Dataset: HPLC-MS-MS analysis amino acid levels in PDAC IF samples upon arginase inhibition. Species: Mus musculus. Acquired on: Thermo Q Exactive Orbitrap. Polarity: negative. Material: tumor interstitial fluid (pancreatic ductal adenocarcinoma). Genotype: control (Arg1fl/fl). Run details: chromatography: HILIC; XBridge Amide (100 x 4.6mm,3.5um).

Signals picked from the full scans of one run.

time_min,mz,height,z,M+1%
10.02,122.0229,7.1e4,-,-
10.05,463.0125,1.0e5,-,-
10.05,127.0402,6.8e4,-,-
10.05,364.9611,5.3e4,-,-
10.07,140.9966,5.7e5,-,-
10.07,427.0190,5.0e5,-,-
10.07,410.9875,2.2e5,-,-
10.07,381.0092,1.3e5,-,-
10.07,325.9999,9.8e4,-,-
10.09,492.9902,1.6e5,-,-
10.09,129.0058,1.2e5,-,-
10.09,408.0034,7.4e4,-,-
10.09,282.9575,6.6e4,-,-
10.09,223.0575,6.4e4,-,-
10.09,403.0194,3.9e4,-,-
10.12,141.0364,5.8e5,-,-
10.12,299.0062,1.7e5,-,-
10.12,187.0014,7.5e4,-,-
10.12,60.0199,5.2e4,-,-
10.12,246.9810,4.9e4,-,-
10.12,134.9440,4.8e4,-,-
10.12,426.9620,3.9e4,-,-
10.14,69.0094,1.1e5,-,-
10.14,156.9977,9.2e4,-,-
10.17,140.9990,4.8e5,-,-
10.17,122.0329,4.5e4,-,-
10.17,121.0316,3.4e4,-,-
10.19,181.0093,2.8e5,-,-
10.19,305.0046,1.9e5,-,-
10.19,141.0761,7.2e4,-,-
10.19,260.9755,6.2e4,-,-
10.19,428.0223,5.9e4,-,-
10.19,129.0391,5.6e4,-,-
10.19,227.2016,4.5e4,-,-
10.24,140.9703,4.6e5,-,-
10.26,102.0559,6.6e4,-,-
10.26,197.0931,3.7e4,-,-
10.28,222.0148,3.2e5,-,-
10.28,304.0179,1.2e5,-,-
10.28,222.9285,5.5e4,-,-
